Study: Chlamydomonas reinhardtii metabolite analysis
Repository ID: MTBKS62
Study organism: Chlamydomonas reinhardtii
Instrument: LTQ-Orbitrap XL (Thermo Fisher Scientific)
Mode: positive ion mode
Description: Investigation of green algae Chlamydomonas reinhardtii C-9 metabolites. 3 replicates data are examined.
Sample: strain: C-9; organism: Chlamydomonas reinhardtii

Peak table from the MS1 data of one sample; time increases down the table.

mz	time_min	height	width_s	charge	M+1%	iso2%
227.1026	9.65	8.1e4	24	-	-	-
433.2477	9.65	7.5e4	27	-	-	-
235.1757	9.65	6.4e4	44	-	-	-
434.6520	9.65	3.8e4	23	-	-	-
853.3053	9.65	2.9e4	73	-	-	-
235.1921	9.65	2.9e4	18	-	-	-
274.1760	9.70	1.1e5	22	-	-	-
435.2599	9.70	9.6e4	15	1	20	-
359.2288	9.70	7.0e4	27	-	-	-
413.6649	9.70	6.1e4	23	2	40	-
266.2325	9.70	5.6e4	101	-	-	-
245.1131	9.70	4.0e4	20	-	-	-
322.1759	9.70	3.8e4	16	-	-	-
224.1856	9.70	3.4e4	241	-	-	-
1255.5321	9.70	2.9e4	13	-	-	-
843.4540	9.74	1.3e5	20	1	65	-
607.2648	9.74	1.1e5	65	1	29	-
205.0906	9.74	9.4e4	17	-	-	-
166.1033	9.74	7.6e4	14	-	-	-
378.0446	9.74	6.4e4	45	-	-	-
350.1807	9.74	5.4e4	15	-	-	-
205.1041	9.74	5.1e4	19	-	-	-
806.3333	9.74	3.8e4	27	-	-	-
166.0460	9.74	3.4e4	14	-	-	-
166.1790	9.74	3.2e4	14	-	-	-
172.0967	9.78	1.1e5	22	-	-	-
472.1114	9.78	1.1e5	12	-	-	-
167.0927	9.78	1.0e5	22	-	-	-
963.4273	9.78	7.3e4	12	2	95	-
205.0847	9.78	5.3e4	12	-	-	-
370.1761	9.78	4.5e4	12	-	-	-
346.1971	9.82	1.6e5	19	-	-	-
420.6545	9.82	1.3e5	34	2	52	-
1371.5575	9.82	1.3e5	17	1	74	39
205.1061	9.82	1.3e5	17	-	-	-
511.1224	9.82	1.2e5	12	-	-	-
205.0879	9.82	1.2e5	17	-	-	-
898.4078	9.82	8.0e4	14	-	-	-
205.0825	9.82	7.5e4	17	-	-	-
906.3904	9.82	4.8e4	17	2	115	-
617.4199	9.82	4.3e4	40	-	-	-
205.1099	9.82	3.8e4	17	-	-	-
190.0863	9.82	3.2e4	9	-	-	-
1305.7864	9.85	1.7e5	17	1	78	33
268.1040	9.85	1.7e5	12	-	-	-
763.2839	9.85	1.5e5	17	1	38	-
409.1869	9.85	1.1e5	12	1	24	-
166.0676	9.85	7.7e4	17	-	-	-
534.9356	9.85	7.3e4	19	-	-	-
166.1062	9.85	7.0e4	12	-	-	-
166.0992	9.85	6.6e4	17	-	-	-
166.0627	9.85	6.6e4	9	-	-	-
166.1099	9.85	5.8e4	19	-	-	-
159.0917	9.85	5.7e4	22	-	-	-
152.0567	9.85	5.6e4	17	-	-	-
166.1052	9.85	5.6e4	12	-	-	-
166.1015	9.85	4.6e4	14	-	-	-
176.9923	9.85	4.4e4	19	-	-	-
366.0950	9.85	3.5e4	12	-	-	-
198.7547	9.85	3.4e4	31	-	-	-
166.1216	9.85	3.2e4	12	-	-	-
641.2703	9.85	3.1e4	33	-	-	-
166.0518	9.85	3.0e4	9	-	-	-
166.1200	9.85	3.0e4	9	-	-	-
989.4619	9.89	1.1e5	14	2	129	-
302.1499	9.89	8.6e4	17	-	-	-
832.4930	9.89	7.4e4	34	1	43	-
288.1918	9.89	6.8e4	31	-	-	-
810.3866	9.89	6.5e4	44	-	-	-
205.1078	9.89	5.5e4	14	-	-	-
840.3027	9.89	5.2e4	31	1	56	-
188.0744	9.89	5.0e4	19	-	-	-
609.2613	9.89	4.7e4	25	-	-	-
279.9894	9.89	4.5e4	19	-	-	-
198.9743	9.89	3.3e4	27	-	-	-
352.9772	9.89	3.0e4	22	-	-	-
286.1049	9.93	1.8e5	17	-	-	-
233.1495	9.93	1.6e5	12	-	-	-
818.4778	9.93	1.6e5	34	1	57	-
180.0879	9.93	1.0e5	15	-	-	-
159.1492	9.93	8.6e4	16	-	-	-
401.2391	9.93	8.2e4	12	-	-	-
188.0655	9.93	5.7e4	25	-	-	-
373.2445	9.93	5.5e4	37	-	-	-
202.0645	9.93	5.5e4	55	-	-	-
579.2700	9.93	5.0e4	64	-	-	-
1131.8861	9.93	4.8e4	22	-	-	-
743.0326	9.93	4.5e4	40	-	-	-
554.2068	9.93	4.4e4	17	-	-	-
405.1057	9.93	4.2e4	14	-	-	-
609.2591	9.93	4.1e4	86	-	-	-
820.3117	9.93	3.9e4	34	1	70	-
898.9073	9.93	3.8e4	24	-	-	-
309.9869	9.93	3.7e4	19	-	-	-
774.3459	9.98	7.7e4	13	1	58	-
380.3005	9.98	7.6e4	16	-	-	-
1709.9697	9.98	7.4e4	44	1	103	59
188.0661	9.98	7.3e4	18	-	-	-
314.2074	9.98	7.2e4	16	-	-	-
230.1135	9.98	7.1e4	24	-	-	-
320.1637	9.98	4.9e4	22	-	-	-
336.1652	9.98	4.6e4	19	-	-	-
609.2990	9.98	4.1e4	22	-	-	-
1329.8433	9.98	4.0e4	20	1	78	55
393.2133	9.98	3.6e4	22	-	-	-
332.1104	10.02	7.9e4	16	-	-	-
394.2199	10.02	7.2e4	11	-	-	-
188.0543	10.02	4.3e4	14	-	-	-
804.2807	10.02	4.2e4	37	1	62	-
345.2132	10.02	3.8e4	31	-	-	-
338.2537	10.02	3.3e4	12	-	-	-
402.6439	10.06	1.8e5	28	2	48	-
189.0870	10.06	1.5e5	18	-	-	-
548.9372	10.06	3.1e4	24	-	-	-
412.6572	10.12	9.6e4	24	2	39	-
326.2074	10.12	6.8e4	27	-	-	-
305.1529	10.12	6.5e4	18	-	-	-
1992.8834	10.12	3.3e4	16	-	-	-
910.4191	10.12	3.0e4	31	2	108	-
742.6977	10.12	2.9e4	18	-	-	-
843.4541	10.17	1.5e5	32	1	52	-
1253.5310	10.17	8.6e4	24	1	70	43
1218.8080	10.17	7.6e4	21	-	-	-
1992.6834	10.17	5.2e4	9	-	-	-
1992.2834	10.17	4.6e4	41	1	64	-
1992.0812	10.17	4.0e4	28	1	108	-
1992.4835	10.17	3.8e4	22	-	-	-
410.6597	10.22	3.4e4	40	-	-	-
529.3342	10.22	3.1e4	21	-	-	-
276.1342	10.27	7.2e4	16	-	-	-
417.2705	10.27	6.5e4	19	-	-	-
229.1484	10.27	3.6e4	27	-	-	-
230.1518	10.27	3.1e4	30	-	-	-
609.3077	10.27	3.0e4	46	-	-	-
281.1495	10.33	1.1e5	18	-	-	-
229.1599	10.33	4.0e4	28	-	-	-
640.2095	10.38	8.0e4	26	1	38	-
329.1641	10.38	5.6e4	20	-	-	-
739.4711	10.38	3.3e4	19	-	-	-
300.1916	10.43	1.3e5	18	-	-	-
816.4617	10.43	1.1e5	65	1	49	-
260.1604	10.43	1.1e5	21	-	-	-
874.4441	10.43	6.0e4	175	-	-	-
268.0803	10.43	3.9e4	16	-	-	-
282.1423	10.43	3.8e4	13	-	-	-
1347.2036	10.43	3.5e4	19	-	-	-
430.2659	10.43	3.5e4	27	-	-	-
268.1175	10.47	1.3e5	16	-	-	-
268.0891	10.47	1.0e5	16	-	-	-
268.0933	10.47	9.8e4	14	-	-	-
268.0909	10.47	9.7e4	16	-	-	-
415.6991	10.47	7.6e4	65	-	-	-
634.3309	10.47	6.6e4	43	1	49	-
268.1240	10.47	6.3e4	20	-	-	-
268.1217	10.47	4.7e4	16	-	-	-
268.0821	10.47	4.4e4	12	-	-	-
1215.0741	10.47	2.9e4	16	2	119	-
1621.8285	10.47	2.9e4	55	-	-	-
407.1716	10.51	1.7e5	24	-	-	-
810.8298	10.51	8.7e4	16	-	-	-
405.6568	10.51	6.6e4	27	2	54	-
406.1777	10.51	4.4e4	14	-	-	-
824.8271	10.51	4.1e4	16	-	-	-
466.1902	10.51	3.6e4	14	-	-	-
829.3882	10.51	3.6e4	31	2	64	-
1114.5512	10.51	3.5e4	30	2	111	-
407.6687	10.51	2.9e4	21	-	-	-
811.3856	10.51	2.9e4	51	-	-	-
405.6778	10.54	1.1e5	18	2	28	-
396.2128	10.54	7.5e4	18	1	23	-
405.6534	10.54	5.0e4	19	2	71	-
389.2392	10.54	4.5e4	28	-	-	-
366.6445	10.54	3.3e4	27	-	-	-
479.1191	10.54	3.1e4	16	-	-	-
535.2700	10.58	6.4e4	35	-	-	-
396.6617	10.58	5.3e4	43	-	-	-
235.1688	10.58	2.9e4	43	-	-	-
854.3179	10.62	1.1e5	35	1	48	-
1361.7623	10.62	1.0e5	43	-	-	-
850.4672	10.62	8.1e4	35	1	51	-
332.2179	10.62	7.1e4	25	-	-	-
818.4122	10.62	5.6e4	26	1	40	-
465.6885	10.62	4.5e4	24	-	-	-
326.1444	10.62	3.4e4	16	-	-	-
367.1466	10.62	3.0e4	19	-	-	-
175.1077	10.65	1.1e5	16	-	-	-
204.0866	10.65	1.0e5	15	-	-	-
1232.3221	10.65	7.3e4	23	-	-	-
212.0223	10.65	4.9e4	19	-	-	-
1218.3063	10.69	1.1e5	58	1	47	-
419.6468	10.69	4.1e4	24	-	-	-
415.4483	10.73	1.2e5	60	-	-	-
551.3514	10.73	1.2e5	38	1	22	-
397.1626	10.73	2.9e4	31	-	-	-
541.6148	10.79	1.4e5	55	-	-	-
1132.7383	10.79	1.0e5	21	-	-	-
411.6492	10.79	8.2e4	69	2	57	-
247.1110	10.79	6.4e4	17	-	-	-
603.3710	10.79	5.4e4	21	-	-	-
562.8376	10.79	4.9e4	100	-	-	-
